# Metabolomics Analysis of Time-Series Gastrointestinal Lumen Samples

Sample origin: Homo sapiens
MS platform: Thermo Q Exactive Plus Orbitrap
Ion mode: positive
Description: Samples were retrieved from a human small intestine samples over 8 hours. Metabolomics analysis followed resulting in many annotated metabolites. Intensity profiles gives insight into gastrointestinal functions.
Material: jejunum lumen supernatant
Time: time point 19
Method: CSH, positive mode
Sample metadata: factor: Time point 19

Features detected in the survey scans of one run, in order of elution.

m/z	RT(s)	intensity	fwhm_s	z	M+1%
196.1621	61	1.3e5	25	-	-
198.1784	62	2.1e5	2	-	-
140.0688	62	1.3e5	5	-	-
197.1682	62	9.7e4	13	-	-
304.3012	62	4.1e5	4	1	30
352.2861	62	2.3e5	12	-	-
315.1968	62	1.7e5	4	-	-
265.2175	62	1.2e5	3	-	-
214.1168	62	1.1e5	5	-	-
523.4966	62	1.0e5	5	-	-
372.3121	62	1.0e5	3	-	-
358.2966	62	9.2e4	4	-	-
144.9828	63	2.9e5	39	-	-
495.3296	64	2.0e5	5	-	-
238.2540	64	1.3e5	3	-	-
506.2034	64	1.3e5	4	-	-
438.2156	64	1.2e5	4	-	-
370.2281	64	1.1e5	3	-	-
444.3577	64	9.5e4	4	-	-
163.0760	64	8.6e4	3	-	-
329.3175	64	8.3e4	3	-	-
198.1774	64	2.6e5	15	-	-
267.1732	64	1.9e5	4	-	-
509.4806	64	1.2e5	4	1	43
196.2212	64	8.5e4	8	-	-
388.2134	64	1.3e5	4	-	-
491.3265	64	1.2e5	2	-	-
214.0297	65	2.8e5	5	-	-
542.3245	65	9.8e4	3	-	-
566.3244	65	8.8e4	3	-	-
432.2398	65	8.4e4	6	-	-
302.1417	65	8.1e4	9	-	-
214.0350	66	4.6e5	6	-	-
214.9572	66	1.0e5	7	-	-
213.2291	66	1.1e5	8	-	-
260.1521	66	8.9e4	6	-	-
214.1490	67	4.3e5	6	-	-
214.1096	67	2.2e5	8	-	-
214.0680	67	1.2e5	2	-	-
142.0044	67	2.7e5	24	-	-
285.1627	67	1.4e5	3	-	-
330.2206	68	1.2e5	3	-	-
313.1447	68	3.8e5	3	1	21
335.1269	68	2.3e5	3	1	14
214.1456	69	3.8e5	3	-	-
328.2860	69	2.0e5	3	1	16
214.0645	69	1.2e5	6	-	-
252.0468	69	1.2e5	6	-	-
214.0319	70	4.4e5	7	-	-
482.3262	70	2.8e5	3	1	30
196.1810	70	1.6e5	30	-	-
214.1507	70	3.3e5	5	-	-
269.2487	71	3.1e5	3	1	17
628.3485	71	1.8e5	4	-	-
314.3064	71	1.3e5	3	-	-
538.4601	72	1.5e5	4	1	38
424.8984	72	1.3e5	32	-	-
542.3245	72	1.2e5	3	-	-
488.2764	72	1.1e5	3	-	-
434.0187	72	1.3e5	15	-	-
196.1191	73	9.3e4	16	-	-
279.1601	73	2.7e5	4	1	23
149.0239	74	3.7e5	6	-	-
198.1775	74	2.2e5	13	-	-
301.1423	74	1.5e5	4	-	-
324.2183	74	2.7e5	4	1	22
399.2523	74	1.9e5	3	-	-
196.1565	74	1.1e5	33	-	-
414.8701	74	1.0e5	13	-	-
214.1173	74	9.8e4	8	-	-
258.2803	75	3.7e5	4	1	18
304.8959	75	8.4e4	3	-	-
214.1480	76	5.0e5	6	-	-
380.3387	76	9.8e4	3	-	-
620.4401	76	9.7e4	2	-	-
576.4131	76	8.7e4	2	-	-
352.3072	76	4.4e5	3	1	19
313.2363	76	1.7e5	3	-	-
278.2701	76	1.1e5	2	-	-
335.2804	77	2.1e5	3	-	-
532.3870	77	9.7e4	2	-	-
444.3340	77	8.7e4	3	-	-
332.3325	77	1.1e5	3	-	-
488.3600	77	8.9e4	3	-	-
214.1448	77	3.7e5	5	-	-
135.1021	78	5.1e5	3	-	-
510.2586	78	4.4e5	3	1	29
572.2296	78	1.3e5	4	-	-
640.2173	78	1.2e5	2	-	-
578.2468	78	1.2e5	3	-	-
213.2290	79	1.2e5	7	-	-
516.4390	79	1.1e5	3	-	-
214.1165	80	1.0e5	9	-	-
373.3522	80	8.3e4	4	-	-
471.3812	80	2.7e5	4	1	34
424.3437	80	1.1e5	2	-	-
394.3308	81	2.4e5	4	1	34
250.1789	81	9.0e4	3	-	-
372.3488	81	3.5e5	4	-	-
214.1508	81	3.1e5	6	1	20
417.4066	81	2.0e5	4	-	-
261.2435	82	8.2e4	3	-	-
214.1129	82	1.3e5	15	-	-
214.0646	82	1.1e5	4	-	-
320.2574	83	8.6e4	6	-	-
196.1220	83	8.3e4	5	-	-
135.1021	83	5.2e5	4	-	-
546.3577	83	2.8e5	4	1	30
343.3333	83	1.4e5	8	-	-
196.1792	83	1.7e5	33	-	-
279.2333	83	9.0e4	3	-	-
164.9307	83	8.2e4	9	-	-
237.0775	83	8.1e4	7	-	-
332.3325	84	2.3e5	3	1	28
471.3812	86	3.7e5	4	1	30
516.4397	86	1.3e5	4	-	-
586.3118	86	4.1e5	3	1	27
125.9867	86	2.1e5	72	-	-
580.2946	86	1.8e5	4	1	22
716.2696	86	1.1e5	3	-	-
124.3366	86	8.8e4	3	-	-
124.0829	87	4.2e5	3	-	-
124.0858	87	2.7e5	3	-	-
534.2978	87	1.8e5	3	-	-
576.2830	87	1.4e5	3	-	-
124.3338	87	1.1e5	3	-	-
1013.6589	87	1.0e5	2	-	-
214.1479	87	5.0e5	13	-	-
654.2993	87	1.3e5	3	-	-
496.5440	87	1.2e5	3	-	-
275.2786	87	9.4e4	4	-	-
196.2213	87	9.1e4	17	-	-
316.0539	87	8.7e4	8	-	-
544.3397	88	1.2e5	4	-	-
722.2874	88	9.3e4	2	-	-
214.0644	88	1.1e5	4	-	-
159.0272	88	9.4e4	20	-	-
164.1370	88	8.7e4	2	-	-
454.2945	88	3.1e5	3	1	10
124.0874	88	1.5e5	22	-	-
215.1058	88	8.3e4	3	-	-
510.2772	89	1.7e5	3	1	37
482.3706	89	8.2e4	2	-	-
438.3445	90	1.0e5	3	-	-
394.3178	90	9.6e4	3	-	-
415.2128	91	8.1e4	5	-	-
214.0341	91	5.0e5	6	-	-
142.0043	91	2.8e5	22	-	-
435.2732	91	8.7e4	3	-	-
214.1130	92	1.4e5	14	-	-
398.8992	92	9.1e4	16	-	-
140.0687	92	8.2e4	5	-	-
278.8943	93	2.4e5	21	-	-
196.1213	93	8.5e4	7	-	-
214.1501	94	4.7e5	7	-	-
252.0467	94	1.5e5	9	-	-
198.1787	94	1.3e5	3	-	-
172.1339	94	1.1e5	4	-	-
214.0713	94	2.1e5	17	-	-
170.1181	94	1.7e5	4	-	-
403.2344	94	1.6e5	3	-	-
425.2163	94	1.1e5	3	-	-
214.1162	94	1.0e5	7	-	-
417.3701	94	9.5e4	2	-	-
374.3031	94	8.6e4	2	-	-
352.2471	95	2.3e5	3	-	-
448.2921	95	2.2e5	3	1	10
282.9063	95	1.2e5	10	-	-
414.8698	95	1.0e5	4	-	-
336.2911	95	1.9e5	4	-	-
291.2331	95	1.8e5	4	-	-
214.0747	96	3.6e5	43	-	-
544.3397	96	2.9e5	3	1	28
196.1620	96	1.3e5	29	-	-
336.2760	96	1.2e5	3	-	-
634.4549	96	1.1e5	3	-	-
380.2600	96	9.9e4	3	-	-
210.0592	96	9.7e4	6	-	-
273.2224	96	9.3e4	5	-	-
214.1198	96	9.6e4	3	-	-
214.0645	96	9.2e4	6	-	-
546.4024	97	2.3e5	4	-	-
440.3751	97	1.0e5	4	-	-
590.4287	97	9.6e4	4	-	-
326.2702	98	3.3e5	4	1	19
354.3015	98	2.6e5	4	-	-
331.2256	98	2.2e5	3	1	29
419.2785	98	2.2e5	3	1	31
227.1284	98	1.3e5	4	-	-
353.2700	98	9.2e4	3	-	-
375.2520	99	3.8e5	3	1	23
486.3810	99	3.1e5	3	1	20
397.2962	99	2.9e5	4	1	29
532.3389	99	1.2e5	4	-	-
484.4014	99	9.3e4	3	-	-
196.2218	99	8.2e4	2	-	-
362.9277	101	1.1e5	11	-	-
159.0273	101	9.6e4	3	-	-
352.2473	101	2.1e5	3	1	15
460.8698	101	1.2e5	18	-	-
